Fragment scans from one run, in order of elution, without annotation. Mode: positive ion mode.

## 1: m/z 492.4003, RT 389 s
strong (>30%): 102.129 363.171 475.294 492.400
medium (5-30%): 307.107 419.233
weak (<5%): 100.112 101.111 149.023 251.047 391.293 475.369 475.414

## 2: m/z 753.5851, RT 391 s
strong (>30%): 753.583
medium (5-30%): 570.520 694.510

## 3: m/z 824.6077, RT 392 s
strong (>30%): 766.570 824.607
medium (5-30%): 184.073 818.564
weak (<5%): 185.076 765.465 771.473 796.579

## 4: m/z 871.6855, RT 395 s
strong (>30%): 784.580
medium (5-30%): 184.073 772.577
weak (<5%): 811.539 813.599

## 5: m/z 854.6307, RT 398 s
strong (>30%): 796.578
medium (5-30%): 184.073 854.628

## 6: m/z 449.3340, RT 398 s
strong (>30%): 59.064 449.341
weak (<5%): 350.333 350.346 391.384

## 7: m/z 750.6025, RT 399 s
strong (>30%): 184.073 609.519
medium (5-30%): 361.272 364.261 387.288
weak (<5%): 390.279

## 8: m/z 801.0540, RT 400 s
strong (>30%): 184.072 185.076 760.585 761.591 782.560 783.551
medium (5-30%): 186.079 489.245 635.471 635.496 697.489 741.482 742.571 745.579 761.538 761.612 762.577 766.554 766.583 767.575 768.575 772.594 773.596 780.554 784.551 794.572 795.578 796.598

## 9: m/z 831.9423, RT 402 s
strong (>30%): 184.073 810.595 811.601 812.603
medium (5-30%): 744.588
weak (<5%): 185.079 186.082 649.509 761.599 772.494 773.597 806.566

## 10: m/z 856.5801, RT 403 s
strong (>30%): 856.577
medium (5-30%): 673.513 797.504
weak (<5%): 651.531

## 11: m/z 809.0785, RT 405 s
strong (>30%): 184.073 760.583 761.583 782.562 783.565 809.079
medium (5-30%): 599.499 673.506 723.488 724.487 797.506 798.509
weak (<5%): 124.999 185.077 504.338 577.516 600.503 625.518 674.510 674.539 749.507 762.588

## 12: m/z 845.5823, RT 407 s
strong (>30%): 787.597 834.595 845.593
medium (5-30%): 184.074 673.517 758.568 786.598 797.508 833.590
weak (<5%): 185.078 550.327 762.592 832.579 835.598 836.606 837.594

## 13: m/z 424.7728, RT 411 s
strong (>30%): 343.191
medium (5-30%): 424.775
weak (<5%): 163.024 239.147 323.223 407.333

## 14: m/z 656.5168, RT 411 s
strong (>30%): 337.273 656.519
medium (5-30%): 267.210 285.219 359.256 621.479 639.494
weak (<5%): 145.100 161.137 173.132 185.133 201.165 245.237 335.253 591.368

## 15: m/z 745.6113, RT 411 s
strong (>30%): 604.531 745.606
medium (5-30%): 184.073
weak (<5%): 603.529 727.592

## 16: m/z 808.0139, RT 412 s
strong (>30%): 184.073 786.594 787.599 788.605
medium (5-30%): 185.076

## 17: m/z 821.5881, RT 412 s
strong (>30%): 810.593
medium (5-30%): 184.074 649.513 773.503 808.580 811.595 812.596 813.594
weak (<5%): 185.080 526.326 650.515 652.538 786.600 787.587 788.606 809.591 814.608

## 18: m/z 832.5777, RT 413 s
strong (>30%): 832.578
medium (5-30%): 649.514 773.505
weak (<5%): 184.074 627.531 810.592 811.602 829.918

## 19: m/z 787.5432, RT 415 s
strong (>30%): 184.072 185.075
medium (5-30%): 125.000 785.089
weak (<5%): 86.098 184.961 524.368 525.370 604.532

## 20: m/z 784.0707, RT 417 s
strong (>30%): 184.073
medium (5-30%): 185.076 758.567 759.565 780.538 781.548
weak (<5%): 124.998 600.490 600.507 626.503 649.520 724.498 750.494 760.589 780.588 782.560 784.063

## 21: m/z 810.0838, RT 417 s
strong (>30%): 184.073
medium (5-30%): 626.516 750.506 786.596 787.597 808.578 810.083
weak (<5%): 604.531 625.513 749.504 773.500 808.010

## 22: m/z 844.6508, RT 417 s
strong (>30%): 786.595
medium (5-30%): 184.073 844.647

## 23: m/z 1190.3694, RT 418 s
strong (>30%): 786.596 808.575 1190.366
medium (5-30%): 184.073 749.501 787.599
weak (<5%): 805.990 809.576 810.568 811.604 812.622

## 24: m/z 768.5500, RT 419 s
strong (>30%): 627.531 768.550
medium (5-30%): 341.304

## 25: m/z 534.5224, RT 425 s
strong (>30%): 264.268 534.521
medium (5-30%): 252.268 282.279 504.512 516.512
weak (<5%): 270.279

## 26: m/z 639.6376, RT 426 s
strong (>30%): 88.114 639.636
medium (5-30%): 264.268 534.520 552.532
weak (<5%): 282.284 516.515 637.593

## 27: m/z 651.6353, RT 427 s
strong (>30%): 264.268 534.522 552.532
medium (5-30%): 516.511 651.637
weak (<5%): 252.267 282.278 504.509

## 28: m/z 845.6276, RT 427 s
strong (>30%): 787.600 845.630
medium (5-30%): 184.073 758.555 786.592
weak (<5%): 309.271 786.537 828.483

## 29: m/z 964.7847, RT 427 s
strong (>30%): 574.513 964.787
medium (5-30%): 413.265

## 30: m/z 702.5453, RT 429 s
strong (>30%): 702.540
medium (5-30%): 313.273 339.288 364.264 390.281 561.522
weak (<5%): 88.111 121.100 135.121 184.077 265.250 266.280 292.296 305.278 311.253 390.307 392.279 392.301 507.355 529.341 543.515 667.535 684.520 684.555

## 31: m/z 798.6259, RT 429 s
strong (>30%): 798.618
medium (5-30%): 184.073 391.283 762.597 784.580
weak (<5%): 149.023 185.076 186.078 261.149 279.166 629.548 651.528 657.517 725.492 739.522 749.509 755.494 763.590 763.614 775.516 783.560 785.565 796.079

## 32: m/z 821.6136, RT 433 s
strong (>30%): 763.601
medium (5-30%): 184.073 762.594
weak (<5%): 185.076 579.532 720.555

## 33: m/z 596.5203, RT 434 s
strong (>30%): 519.476 547.471 579.494 596.521
medium (5-30%): 249.184 277.180 299.256 337.272 463.417 529.457 561.488
weak (<5%): 57.073 165.127 311.254 325.278

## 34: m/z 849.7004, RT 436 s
strong (>30%): 762.596
medium (5-30%): 184.073 790.549

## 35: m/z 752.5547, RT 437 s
strong (>30%): 752.553
medium (5-30%): 361.272 392.292 611.536
weak (<5%): 203.178 269.225 294.314 307.299 466.327 484.281 734.540 742.533

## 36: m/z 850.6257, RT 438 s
strong (>30%): 763.599 850.624
medium (5-30%): 184.074 762.595
weak (<5%): 791.540

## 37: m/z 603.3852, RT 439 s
strong (>30%): 88.116 279.120 335.170
medium (5-30%): 89.117 585.571

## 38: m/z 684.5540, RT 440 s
strong (>30%): 649.514 667.525 684.552
medium (5-30%): 337.273 339.288 387.288
weak (<5%): 95.085 123.118 159.120 161.134 163.147 171.119 175.153 199.148 215.183 263.241 293.225 295.242 311.234 313.251 363.291 365.304 385.265 585.449 624.316 625.327 643.255 643.314

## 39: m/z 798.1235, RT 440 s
strong (>30%): 184.073 784.573 785.580
medium (5-30%): 601.512 627.533 628.531 656.568 725.507 726.509 751.520 752.521 762.595 774.572 785.639 788.611 789.620
weak (<5%): 146.982 185.077 495.782 579.524 602.512 605.552 624.559 650.580 786.587 790.601 790.639

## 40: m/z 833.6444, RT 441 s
strong (>30%): 833.643
medium (5-30%): 650.581 774.572
weak (<5%): 774.502

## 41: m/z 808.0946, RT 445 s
strong (>30%): 808.087
medium (5-30%): 184.073 504.345 506.354 624.571 625.521 748.550 748.574 788.617
weak (<5%): 504.267 505.344 507.361 579.538 603.537 605.544 665.451 665.954 666.582 720.541 749.495 749.510 762.587 782.564 789.616 804.533 805.018 805.560 805.674

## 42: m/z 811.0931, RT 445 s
strong (>30%): 184.073 627.528 751.521 811.098
medium (5-30%): 146.981 605.549 628.534 752.523 785.577 788.619 789.612
weak (<5%): 784.586

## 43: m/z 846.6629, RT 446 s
strong (>30%): 788.614
medium (5-30%): 184.073 846.661

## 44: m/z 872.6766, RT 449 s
strong (>30%): 814.627
medium (5-30%): 184.073

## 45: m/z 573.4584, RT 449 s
strong (>30%): 573.465
medium (5-30%): 59.063 538.487
weak (<5%): 205.080 299.256 300.259 313.272 314.263 314.280 327.295 384.310 412.353 453.185 538.521 556.403 556.446 556.508

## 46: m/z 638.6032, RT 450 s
strong (>30%): 638.605
medium (5-30%): 283.262 311.294
weak (<5%): 509.181 565.248 603.513 621.308

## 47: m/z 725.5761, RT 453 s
strong (>30%): 665.459
medium (5-30%): 59.062 335.124 413.265 497.279 542.482 553.333 608.388 609.396 652.418 664.439 664.463 665.510 708.482
weak (<5%): 88.112 495.259 496.270 551.337 552.316 552.340 601.518 663.436 663.493 666.472 666.495 666.513 667.254 708.428

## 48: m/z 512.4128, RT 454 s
strong (>30%): 327.200 512.412
medium (5-30%): 133.086 177.111 495.386
weak (<5%): 88.116 89.061 221.141 239.150 256.259 285.243 495.465 495.475

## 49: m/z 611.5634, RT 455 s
strong (>30%): 313.273 314.277 338.277 576.505
medium (5-30%): 337.273 594.515
weak (<5%): 263.235 264.238

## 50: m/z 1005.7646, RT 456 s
strong (>30%): 615.492
medium (5-30%): 413.264 1005.777
weak (<5%): 945.662

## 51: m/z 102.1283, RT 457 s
strong (>30%): 60.048 60.085 102.130
weak (<5%): 58.068 74.099

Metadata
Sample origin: Rattus norvegicus
Sample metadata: time: 126 week of age; treatment: untrained control; method: RP LC-QTOF; material: plasma; sex: Male; strain: high capacity runner (HCR)
Project: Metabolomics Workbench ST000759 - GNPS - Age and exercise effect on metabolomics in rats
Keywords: Metabolomics Workbench, ST000759, MS analysis
